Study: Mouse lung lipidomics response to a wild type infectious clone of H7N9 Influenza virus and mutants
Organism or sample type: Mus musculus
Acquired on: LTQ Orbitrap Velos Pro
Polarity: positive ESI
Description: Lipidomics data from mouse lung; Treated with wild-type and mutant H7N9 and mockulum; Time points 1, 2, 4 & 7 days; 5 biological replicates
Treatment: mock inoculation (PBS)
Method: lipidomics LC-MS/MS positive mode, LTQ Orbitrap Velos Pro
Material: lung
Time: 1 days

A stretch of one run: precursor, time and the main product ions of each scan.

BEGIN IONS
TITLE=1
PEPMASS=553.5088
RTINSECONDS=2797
536.048 100
240.242 73
239.240 69
504.169 64
241.230 17
123.100 12
137.099 8
520.241 6
165.188 5
503.288 5
124.046 4
151.173 4
125.167 4
END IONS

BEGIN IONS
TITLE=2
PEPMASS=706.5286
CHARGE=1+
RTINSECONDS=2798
183.959 100
184.958 28
185.994 11
688.397 4
661.537 3
END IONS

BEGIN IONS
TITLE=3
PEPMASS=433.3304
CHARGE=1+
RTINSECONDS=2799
275.056 100
289.134 89
141.047 65
127.061 55
320.917 42
293.156 31
322.875 29
85.108 28
307.144 24
148.982 18
415.431 15
318.908 7
210.964 4
323.901 4
388.311 4
208.954 4
416.318 4
END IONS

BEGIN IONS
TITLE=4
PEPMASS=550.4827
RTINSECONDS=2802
270.233 100
350.323 87
239.209 61
532.520 21
123.096 7
221.171 7
368.378 5
137.034 5
151.068 5
288.261 4
165.068 3
227.237 3
END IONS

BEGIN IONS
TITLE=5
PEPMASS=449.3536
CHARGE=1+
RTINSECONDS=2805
291.096 100
290.103 96
141.014 84
142.056 74
431.357 43
313.199 39
289.090 35
309.082 25
99.122 22
308.208 21
404.215 14
143.053 14
393.085 9
148.985 8
149.928 8
389.176 8
307.224 6
432.428 6
END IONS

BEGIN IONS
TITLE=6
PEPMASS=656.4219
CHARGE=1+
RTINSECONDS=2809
499.240 100
555.302 69
611.364 15
443.176 5
END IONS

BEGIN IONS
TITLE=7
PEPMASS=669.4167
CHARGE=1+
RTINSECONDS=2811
611.277 100
613.342 94
624.449 77
606.556 39
432.129 37
651.394 35
545.465 28
484.454 24
571.503 20
623.624 19
473.793 19
564.249 18
612.310 17
625.491 15
195.033 14
431.094 13
650.708 12
521.675 12
END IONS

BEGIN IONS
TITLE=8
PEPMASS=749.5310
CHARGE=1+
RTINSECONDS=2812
578.470 100
183.971 86
731.616 81
577.558 80
690.643 39
691.502 34
576.635 29
390.189 28
606.511 25
185.031 22
651.690 22
386.193 17
689.896 16
732.524 16
566.494 11
364.231 11
475.233 10
713.550 10
END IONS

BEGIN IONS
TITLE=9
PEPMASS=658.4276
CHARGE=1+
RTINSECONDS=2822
501.246 100
557.309 69
500.243 62
556.305 22
613.371 15
499.238 10
445.182 5
444.179 4
END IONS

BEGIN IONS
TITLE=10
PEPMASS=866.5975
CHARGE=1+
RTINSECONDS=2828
609.557 100
681.677 84
257.962 69
848.744 38
765.650 31
577.542 20
785.671 16
803.151 15
803.759 12
821.604 11
387.362 10
834.509 9
593.587 9
849.900 9
767.799 9
848.050 8
729.752 8
808.719 8
END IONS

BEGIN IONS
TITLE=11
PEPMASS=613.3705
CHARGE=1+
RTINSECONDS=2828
501.246 100
500.243 46
557.309 17
445.183 12
444.180 11
499.240 5
556.306 3
END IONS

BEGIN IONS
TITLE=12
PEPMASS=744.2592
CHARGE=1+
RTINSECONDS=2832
429.079 100
667.146 45
445.124 41
681.196 33
371.095 26
355.071 25
684.630 10
519.096 7
281.109 6
184.067 6
297.025 6
341.080 4
651.294 4
223.103 3
END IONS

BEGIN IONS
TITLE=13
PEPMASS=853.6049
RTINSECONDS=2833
609.547 100
808.507 32
542.344 18
350.263 16
324.241 11
568.249 10
361.257 8
387.259 7
610.264 5
522.429 5
END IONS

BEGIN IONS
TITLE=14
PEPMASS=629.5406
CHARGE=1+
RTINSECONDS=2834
342.308 100
341.310 58
343.296 48
270.193 7
269.264 5
203.135 4
271.221 3
204.126 3
END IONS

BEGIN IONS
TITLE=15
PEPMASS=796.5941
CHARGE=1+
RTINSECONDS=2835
579.526 100
578.522 28
577.519 14
184.073 10
339.289 8
95.086 7
625.518 6
340.293 5
266.256 5
109.101 5
265.253 4
313.274 4
314.277 4
239.236 3
341.296 3
END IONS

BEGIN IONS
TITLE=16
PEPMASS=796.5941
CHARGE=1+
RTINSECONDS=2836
579.552 100
578.636 33
577.621 18
625.578 13
580.285 6
END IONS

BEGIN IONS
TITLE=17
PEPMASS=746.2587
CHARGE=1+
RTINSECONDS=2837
431.076 100
669.157 76
575.501 62
683.250 55
430.103 51
429.064 49
447.204 47
373.148 25
357.078 24
445.077 23
446.193 21
653.165 17
354.998 17
371.161 16
356.160 15
372.227 14
184.060 13
281.073 13
END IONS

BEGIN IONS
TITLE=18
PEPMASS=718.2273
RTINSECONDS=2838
669.172 100
431.238 60
683.344 48
447.145 29
429.129 28
445.244 21
430.156 15
357.101 14
371.111 12
446.173 12
373.118 9
653.373 8
682.719 7
521.229 6
281.167 6
652.395 5
355.267 4
297.163 4
END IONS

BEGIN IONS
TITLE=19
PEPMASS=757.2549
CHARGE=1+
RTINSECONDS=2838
184.073 100
185.077 24
186.078 18
577.495 6
146.982 5
205.254 4
621.745 4
696.888 4
242.286 4
427.100 4
553.653 4
98.118 4
132.983 3
END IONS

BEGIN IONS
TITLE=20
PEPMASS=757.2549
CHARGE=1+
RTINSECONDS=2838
184.028 100
697.588 39
739.501 30
698.594 28
185.001 27
186.017 9
573.625 6
551.479 6
503.513 4
675.562 4
696.578 4
616.797 4
693.684 4
615.604 4
712.592 4
676.628 4
584.605 3
740.566 3
END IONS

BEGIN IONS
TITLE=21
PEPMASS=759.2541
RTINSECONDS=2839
184.000 100
504.172 17
741.612 13
281.014 12
282.006 8
185.056 7
430.122 7
503.056 5
429.117 4
740.798 4
356.049 3
END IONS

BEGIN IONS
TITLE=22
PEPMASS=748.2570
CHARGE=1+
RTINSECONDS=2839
671.159 100
431.101 99
685.208 98
433.081 79
183.999 66
432.085 48
576.526 43
449.096 42
447.162 40
357.160 32
373.051 30
655.068 27
670.429 26
429.138 25
430.085 22
448.104 21
730.592 16
729.657 16
END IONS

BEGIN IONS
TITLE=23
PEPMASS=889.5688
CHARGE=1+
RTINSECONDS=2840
629.603 100
628.612 22
627.603 17
871.513 10
704.769 8
831.740 6
342.263 5
343.324 4
610.626 4
END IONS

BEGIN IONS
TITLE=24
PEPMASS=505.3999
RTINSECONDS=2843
487.459 100
460.413 85
283.032 37
281.139 27
442.248 22
488.434 21
497.023 20
417.218 19
282.180 14
489.231 9
447.276 8
445.117 7
459.423 7
469.527 7
361.727 6
431.161 6
284.122 6
221.107 6
END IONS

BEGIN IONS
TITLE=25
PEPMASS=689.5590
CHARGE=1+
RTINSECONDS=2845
184.015 100
548.501 27
671.547 13
END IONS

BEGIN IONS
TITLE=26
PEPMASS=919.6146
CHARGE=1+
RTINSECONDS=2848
624.399 100
659.635 15
219.123 12
901.740 12
799.401 11
579.383 6
362.234 6
623.540 5
580.373 3
783.629 3
743.563 3
845.529 3
END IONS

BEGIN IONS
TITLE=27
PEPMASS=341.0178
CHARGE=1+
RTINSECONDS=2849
324.967 100
285.311 67
267.245 34
323.225 29
95.107 25
109.128 20
123.084 19
81.064 17
322.307 14
111.120 14
281.214 13
137.163 13
326.001 11
295.179 10
249.280 8
305.377 7
247.308 6
179.126 5
END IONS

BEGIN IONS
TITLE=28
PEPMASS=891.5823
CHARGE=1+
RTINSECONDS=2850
873.269 100
799.552 96
564.442 93
631.618 75
706.689 73
219.128 71
831.690 65
793.742 64
874.242 60
628.671 57
629.627 57
577.555 53
855.622 49
833.497 41
592.288 40
856.639 36
649.661 36
875.063 34
END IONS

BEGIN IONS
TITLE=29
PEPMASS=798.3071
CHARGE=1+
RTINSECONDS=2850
184.073 100
100.112 76
195.002 13
185.076 5
388.974 5
559.327 4
495.808 4
301.217 3
474.944 3
556.283 3
372.925 3
508.748 3
126.870 3
END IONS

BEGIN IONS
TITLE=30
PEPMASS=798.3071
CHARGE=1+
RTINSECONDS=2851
580.599 100
579.576 50
578.627 36
581.625 35
626.560 32
603.624 31
625.571 16
613.625 16
780.548 14
184.055 11
577.678 10
779.716 8
627.613 7
762.199 6
478.406 5
604.813 4
734.527 4
699.587 4
END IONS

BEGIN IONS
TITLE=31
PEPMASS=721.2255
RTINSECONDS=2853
184.012 100
702.648 22
184.953 18
703.583 6
186.081 4
672.147 4
686.272 4
END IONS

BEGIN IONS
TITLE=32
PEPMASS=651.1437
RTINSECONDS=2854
341.302 100
594.372 88
595.384 45
632.556 20
593.454 20
633.467 19
367.283 16
185.061 11
169.107 11
325.287 10
171.150 10
605.590 9
606.534 9
201.104 9
211.145 8
293.187 8
369.261 8
199.045 7
END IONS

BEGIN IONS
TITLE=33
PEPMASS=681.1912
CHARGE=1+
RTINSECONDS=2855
237.009 100
662.483 42
663.461 24
311.079 13
459.113 11
162.981 10
385.103 10
206.982 7
625.393 5
617.472 3
END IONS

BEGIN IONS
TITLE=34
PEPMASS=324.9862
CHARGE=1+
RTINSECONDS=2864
307.258 100
289.335 35
267.222 20
279.231 16
306.327 15
280.222 13
264.132 12
265.055 12
123.035 10
308.270 10
207.044 9
209.238 8
153.060 7
266.081 7
281.233 7
284.091 7
283.175 7
250.990 6
END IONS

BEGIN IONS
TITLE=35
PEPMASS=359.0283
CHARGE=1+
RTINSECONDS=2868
341.287 100
314.262 57
296.213 29
317.088 25
313.341 22
342.203 21
281.208 15
340.336 13
177.221 12
213.032 11
285.218 11
267.234 10
269.276 10
299.284 10
324.352 9
275.130 8
256.269 8
303.206 7
END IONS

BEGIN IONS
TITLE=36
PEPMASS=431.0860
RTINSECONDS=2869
343.008 100
342.026 34
341.044 20
END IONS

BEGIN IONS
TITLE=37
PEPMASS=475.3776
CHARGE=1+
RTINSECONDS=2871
289.152 100
303.134 95
141.088 87
307.183 69
317.172 68
321.234 67
99.059 61
155.070 61
335.250 55
169.098 48
85.059 40
113.110 37
457.433 28
419.266 27
148.992 18
288.134 14
339.323 13
302.092 9
END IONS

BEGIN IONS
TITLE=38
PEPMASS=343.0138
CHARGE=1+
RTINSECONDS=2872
326.952 100
326.002 36
327.947 29
297.213 17
298.170 9
325.240 8
329.068 6
283.256 4
END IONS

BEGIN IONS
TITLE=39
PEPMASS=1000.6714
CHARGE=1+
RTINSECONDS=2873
982.658 100
940.516 33
942.617 21
680.602 15
672.355 15
636.297 14
928.874 13
860.098 13
848.832 11
841.627 11
740.684 10
667.705 9
761.628 9
482.460 8
431.273 8
718.625 7
389.951 7
955.657 7
END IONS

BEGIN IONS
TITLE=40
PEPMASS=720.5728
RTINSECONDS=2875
183.982 100
702.583 26
184.926 19
END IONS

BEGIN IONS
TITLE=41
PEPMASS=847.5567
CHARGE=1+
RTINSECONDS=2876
829.641 100
662.667 91
847.565 52
675.602 41
787.516 40
788.531 30
802.634 21
184.006 20
461.223 19
784.386 18
815.744 16
789.603 15
830.548 14
804.005 13
771.503 12
565.327 12
683.398 11
564.547 11
END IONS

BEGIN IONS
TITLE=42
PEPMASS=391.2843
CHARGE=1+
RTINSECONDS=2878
279.119 100
148.972 89
113.066 35
261.021 26
166.986 22
71.086 14
373.394 6
END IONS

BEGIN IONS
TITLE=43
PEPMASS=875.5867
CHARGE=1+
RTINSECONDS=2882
624.423 100
799.538 61
577.553 28
564.356 16
783.583 16
219.125 15
743.592 12
828.600 9
362.215 7
579.478 5
686.462 5
742.483 5
604.696 5
787.731 4
346.257 4
690.843 4
524.417 3
857.762 3
END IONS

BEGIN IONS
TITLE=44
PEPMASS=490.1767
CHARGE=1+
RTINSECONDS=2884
445.338 100
472.492 30
427.329 17
471.544 13
473.287 10
430.407 8
391.391 7
169.108 6
402.115 6
307.088 6
409.431 5
403.337 4
454.538 4
431.274 4
455.384 4
385.293 4
432.326 3
123.124 3
END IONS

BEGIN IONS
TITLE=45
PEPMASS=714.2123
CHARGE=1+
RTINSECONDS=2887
371.023 100
355.042 66
655.453 49
696.457 17
573.578 11
669.484 10
695.697 8
531.483 5
654.577 5
184.088 4
371.876 4
373.133 4
267.069 4
END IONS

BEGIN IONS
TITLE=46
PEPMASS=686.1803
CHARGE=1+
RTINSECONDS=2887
355.069 100
285.010 33
359.029 30
361.027 24
343.013 22
357.067 22
299.062 20
223.064 19
149.044 17
281.051 16
221.084 15
225.043 15
360.028 14
341.022 12
431.084 11
184.073 10
342.015 10
356.069 9
END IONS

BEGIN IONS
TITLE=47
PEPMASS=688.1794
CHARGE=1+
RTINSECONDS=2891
373.080 100
547.497 83
371.098 73
357.052 41
372.087 40
355.051 36
356.066 25
670.980 8
669.919 5
374.007 5
431.083 3
375.044 3
END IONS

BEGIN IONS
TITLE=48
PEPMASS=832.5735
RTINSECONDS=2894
184.014 100
185.072 19
647.589 18
355.091 10
186.005 6
814.719 5
745.589 5
280.997 3
END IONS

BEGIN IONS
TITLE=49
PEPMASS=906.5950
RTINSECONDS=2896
429.031 100
354.995 84
888.608 75
287.012 46
601.603 46
848.683 43
889.760 35
341.020 28
646.640 20
430.088 20
819.584 18
281.016 17
874.375 16
843.895 16
647.613 16
820.631 16
821.766 14
721.676 14
END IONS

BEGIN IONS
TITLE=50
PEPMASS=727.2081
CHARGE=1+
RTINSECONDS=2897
667.458 100
668.466 68
682.400 22
709.603 18
629.591 17
184.023 16
543.501 10
544.408 10
681.501 8
607.573 6
664.530 5
708.719 4
503.193 4
683.149 4
669.308 3
339.290 3
END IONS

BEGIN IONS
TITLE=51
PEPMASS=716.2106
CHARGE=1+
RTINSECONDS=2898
373.203 100
371.097 93
184.042 79
355.085 57
429.141 54
667.106 54
357.081 47
575.634 46
681.220 37
372.139 34
445.148 29
356.132 19
698.638 18
547.593 18
574.557 17
697.588 14
656.487 13
653.208 12
END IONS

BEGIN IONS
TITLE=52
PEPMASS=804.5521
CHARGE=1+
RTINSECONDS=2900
184.040 100
745.561 13
744.531 12
619.612 11
786.685 9
663.674 5
END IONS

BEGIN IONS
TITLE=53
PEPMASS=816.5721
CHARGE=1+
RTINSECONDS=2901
631.612 100
184.002 20
798.791 19
630.647 10
629.635 6
647.615 5
757.683 5
756.631 5
456.289 4
599.643 4
675.648 4
546.475 4
799.770 3
632.630 3
END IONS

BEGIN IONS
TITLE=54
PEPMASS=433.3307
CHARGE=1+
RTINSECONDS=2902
289.023 100
275.047 91
141.021 61
127.050 50
320.863 40
322.844 32
307.106 24
293.058 20
345.006 19
148.908 17
415.281 12
99.072 12
343.018 8
318.940 7
343.998 5
210.848 4
208.872 4
323.849 4
END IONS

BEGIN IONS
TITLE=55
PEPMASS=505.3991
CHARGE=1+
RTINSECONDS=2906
487.512 100
460.365 77
488.503 36
445.183 30
417.233 20
442.373 19
282.936 17
281.033 16
273.250 12
151.171 11
457.346 10
379.242 10
416.265 10
447.157 9
163.057 9
311.231 9
448.394 9
229.160 9
END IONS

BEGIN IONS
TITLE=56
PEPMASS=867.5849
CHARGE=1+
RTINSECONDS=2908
682.673 100
849.783 40
604.619 36
782.428 31
652.588 28
804.242 23
809.590 21
808.393 13
780.434 12
850.788 12
696.705 12
519.298 11
681.633 11
766.719 10
668.747 10
823.997 10
651.613 10
735.641 10
END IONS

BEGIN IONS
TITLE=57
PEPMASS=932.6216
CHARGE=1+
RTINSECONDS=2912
286.990 100
287.994 13
305.002 5
END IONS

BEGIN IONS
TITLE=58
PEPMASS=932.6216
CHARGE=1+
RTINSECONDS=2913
627.558 100
286.954 21
628.330 4
287.955 3
914.652 3
END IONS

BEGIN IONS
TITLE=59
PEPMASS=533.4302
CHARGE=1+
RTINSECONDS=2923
515.464 100
488.374 39
516.447 37
473.495 22
475.395 20
525.003 20
445.348 10
470.390 10
432.348 9
429.138 9
253.241 8
308.244 6
403.334 6
415.455 6
487.390 5
179.156 5
307.323 5
459.375 5
END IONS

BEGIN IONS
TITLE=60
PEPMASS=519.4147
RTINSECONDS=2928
501.326 100
474.429 59
459.438 18
503.413 18
281.197 17
473.681 15
461.326 13
429.330 12
456.320 11
195.203 10
504.249 8
460.512 7
445.162 7
389.432 6
462.411 6
483.579 5
267.215 5
361.375 5
END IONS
